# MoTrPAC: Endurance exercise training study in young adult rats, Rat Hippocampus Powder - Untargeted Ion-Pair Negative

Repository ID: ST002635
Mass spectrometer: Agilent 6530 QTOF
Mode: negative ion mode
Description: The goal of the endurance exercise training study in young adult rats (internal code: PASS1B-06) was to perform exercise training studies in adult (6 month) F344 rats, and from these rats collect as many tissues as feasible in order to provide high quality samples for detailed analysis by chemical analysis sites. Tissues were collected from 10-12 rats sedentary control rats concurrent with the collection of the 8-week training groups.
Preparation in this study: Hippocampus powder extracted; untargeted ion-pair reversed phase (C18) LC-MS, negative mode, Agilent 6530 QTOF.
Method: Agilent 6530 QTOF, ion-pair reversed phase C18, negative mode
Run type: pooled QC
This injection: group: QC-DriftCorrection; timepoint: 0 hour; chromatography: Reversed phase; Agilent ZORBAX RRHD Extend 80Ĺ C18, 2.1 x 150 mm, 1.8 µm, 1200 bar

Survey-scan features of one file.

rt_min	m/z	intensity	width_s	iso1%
1.00	447.036	6.9e3	4	-
1.00	702.995	4.6e3	3	-
1.02	463.010	1.4e4	6	-
1.02	478.984	1.1e4	6	30
1.02	649.011	1.0e4	5	-
1.02	838.944	1.0e4	5	35
1.02	740.967	1.0e4	6	-
1.02	658.964	8.7e3	7	36
1.02	920.945	8.5e3	5	37
1.02	1008.969	7.9e3	5	-
1.02	724.991	7.9e3	6	27
1.02	1106.945	7.6e3	5	-
1.02	731.013	7.6e3	5	-
1.02	545.012	7.1e3	7	-
1.02	1002.947	6.6e3	6	-
1.02	904.971	5.6e3	7	-
1.02	365.032	5.4e3	6	-
1.02	1116.899	5.2e3	5	-
1.02	1100.923	4.8e3	5	-
1.02	283.029	4.8e3	6	-
1.02	742.964	4.8e3	5	-
1.02	824.967	4.5e3	6	-
1.03	582.981	4.1e4	5	20
1.03	762.961	4.1e4	5	21
1.03	500.978	3.7e4	5	-
1.03	664.984	3.2e4	5	23
1.03	844.964	2.5e4	5	23
1.03	746.988	2.1e4	6	19
1.03	485.004	1.8e4	5	17
1.03	862.937	1.6e4	5	21
1.03	567.008	1.5e4	5	16
1.03	305.024	1.5e4	5	-
1.03	926.967	1.4e4	5	29
1.03	1024.944	1.3e4	5	35
1.03	1122.918	1.2e4	8	36
1.03	828.991	1.1e4	5	23
1.03	387.027	1.1e4	5	-
1.03	681.962	1.0e4	5	-
1.03	756.941	8.0e3	7	35
1.03	1041.920	7.5e3	8	-
1.03	936.920	7.1e3	7	34
1.03	560.986	7.1e3	6	-
1.03	943.945	7.0e3	5	-
1.03	854.918	6.9e3	5	-
1.03	1018.922	6.0e3	5	33
1.03	674.938	5.6e3	6	-
1.03	576.960	5.1e3	6	43
1.03	772.915	5.1e3	8	-
1.05	682.957	1.5e4	5	-
1.05	952.896	5.1e3	5	-
1.10	1105.879	5.5e3	7	-
1.12	141.025	1.1e5	6	6
1.12	778.978	9.1e4	6	-
1.12	157.000	2.9e4	4	6
1.12	1188.873	1.8e4	7	27
1.12	1171.902	1.3e4	10	-
1.12	1106.879	1.2e4	6	-
1.12	59.018	1.2e4	5	-
1.12	1174.909	7.0e3	4	-
1.12	1130.904	6.1e3	4	-
1.12	700.968	6.1e3	4	-
1.12	1081.915	5.9e3	5	-
1.12	1147.941	5.9e3	8	57
1.12	1164.925	5.3e3	5	-
1.12	1197.937	5.2e3	5	-
1.12	1009.899	5.0e3	7	-
1.12	1115.938	4.5e3	5	-
1.12	925.891	4.5e3	4	-
1.13	1007.898	9.7e3	6	-
1.13	1075.927	8.0e3	4	83
1.13	1024.867	7.4e3	6	-
1.13	338.990	7.3e3	4	-
1.13	1091.904	7.3e3	8	-
1.15	1009.020	4.8e3	4	-
1.22	145.062	3.4e4	4	-
1.23	402.165	2.1e4	4	19
1.23	214.049	9.7e3	4	-
1.23	471.152	7.4e3	3	-
1.25	381.111	4.6e4	5	13
1.25	756.153	3.6e4	5	-
1.25	589.093	1.3e4	4	-
1.25	971.209	1.2e4	3	-
1.25	721.180	9.2e3	4	22
1.25	758.152	8.9e3	3	-
1.25	79.958	8.7e3	8	-
1.25	714.108	8.5e3	4	-
1.26	499.052	3.9e4	4	16
1.26	631.139	3.6e4	6	-
1.26	749.081	3.4e4	4	21
1.26	624.066	2.4e4	4	-
1.26	506.124	1.6e4	6	-
1.26	374.037	4.9e3	5	-
1.28	249.022	8.2e4	6	6
1.28	630.121	3.4e4	4	-
1.28	505.106	3.3e4	5	-
1.28	755.137	2.2e4	3	-
1.28	887.221	2.1e4	4	-
1.28	637.190	2.0e4	5	-
1.28	762.208	2.0e4	4	-
1.28	761.190	1.4e4	3	-
1.28	720.162	7.7e3	4	-
1.28	1017.274	7.0e3	3	-
1.28	1148.341	6.9e3	3	80
1.28	595.147	4.8e3	5	-
1.30	124.008	7.4e4	9	5
1.30	636.175	3.5e4	4	-
1.30	511.161	3.0e4	6	20
1.30	892.260	1.9e4	4	85
1.30	898.314	1.7e4	4	45
1.30	1160.453	1.6e4	4	61
1.30	643.248	1.2e4	5	26
1.30	767.245	1.1e4	4	-
1.30	380.091	1.0e4	5	-
1.30	768.261	9.3e3	4	-
1.30	1154.397	7.5e3	3	61
1.30	1024.340	4.7e3	4	-
1.31	773.300	2.1e4	5	33
1.31	904.369	1.8e4	5	-
1.31	905.384	1.5e4	5	39
1.31	1166.507	1.3e4	5	62
1.31	387.164	1.2e4	6	16
1.31	255.077	1.2e4	5	-
1.31	649.296	1.2e4	5	32
1.31	642.231	8.3e3	5	-
1.31	1035.438	7.3e3	5	58
1.31	1029.383	6.3e3	4	54
1.33	779.355	1.4e5	5	30
1.33	1172.562	6.0e4	5	50
1.33	648.285	3.5e4	5	-
1.33	386.146	2.6e4	5	-
1.33	1178.617	2.2e4	4	49
1.33	517.216	2.1e4	5	23
1.33	654.340	2.0e4	4	26
1.33	785.409	1.9e4	4	32
1.33	392.202	1.6e4	5	16
1.33	130.063	1.5e4	5	-
1.33	910.424	1.3e4	4	68
1.33	523.271	1.2e4	4	-
1.33	261.132	1.1e4	4	-
1.33	88.041	8.1e3	6	-
1.33	916.479	7.2e3	4	49
1.33	1047.547	4.5e3	4	-
1.35	851.401	1.1e4	4	38
1.35	595.317	5.6e3	4	-
1.38	575.267	4.7e3	3	-
1.40	307.074	4.8e3	4	-
1.41	585.217	8.2e3	4	16
1.41	595.166	7.1e3	6	27
1.41	323.078	6.9e3	10	12
1.41	726.236	6.4e3	5	-
1.41	778.232	4.6e3	6	-
1.41	637.214	4.5e3	4	17
1.43	281.031	1.6e4	14	-
1.43	464.097	1.2e4	13	13
1.43	736.185	1.0e4	5	21
1.43	877.203	5.1e3	6	-
1.45	140.012	1.1e4	18	-
1.45	78.960	4.8e3	17	-
1.50	605.116	1.2e4	15	19
1.51	788.181	5.8e3	11	25
1.51	768.116	5.2e3	13	18
1.55	887.153	6.6e3	10	22
1.56	1028.172	5.5e3	11	31
1.58	444.032	5.3e3	17	-
1.58	909.135	4.5e3	13	25
1.60	845.107	5.4e3	13	30
1.80	116.929	9.3e3	18	-
2.00	135.032	5.0e3	15	-
2.23	151.026	1.6e4	14	7
2.36	374.157	2.5e4	9	22
2.36	436.242	6.7e3	6	-
2.36	380.177	5.7e3	9	20
2.36	430.223	4.7e3	8	23
2.38	283.164	5.3e3	7	20
2.38	561.171	4.7e3	8	29
2.40	243.062	2.8e4	10	-
2.40	396.139	1.1e4	10	26
2.40	549.215	6.0e3	8	33
2.41	487.132	2.4e4	11	21
3.69	132.924	9.6e3	16	-
3.73	146.046	5.4e4	10	8
3.73	102.056	9.1e3	10	7
3.73	99.926	6.6e3	15	-
3.73	128.035	4.6e3	8	-
3.74	201.981	5.0e3	19	-
3.76	183.971	2.1e4	18	-
3.76	115.921	6.7e3	18	-
3.76	331.046	5.5e3	22	-
3.79	245.971	1.9e4	19	20
3.81	215.961	9.1e3	18	-
3.83	366.999	4.6e3	21	35
4.03	980.016	1.2e5	4	21
4.03	955.974	8.9e3	3	-
4.03	1037.932	8.3e3	7	34
4.03	982.996	6.3e3	6	18
4.04	1079.942	4.8e3	7	38
4.24	132.031	4.5e3	13	-
4.26	132.924	8.9e3	8	-
4.28	231.956	1.0e4	9	18
4.29	115.921	1.4e4	9	-
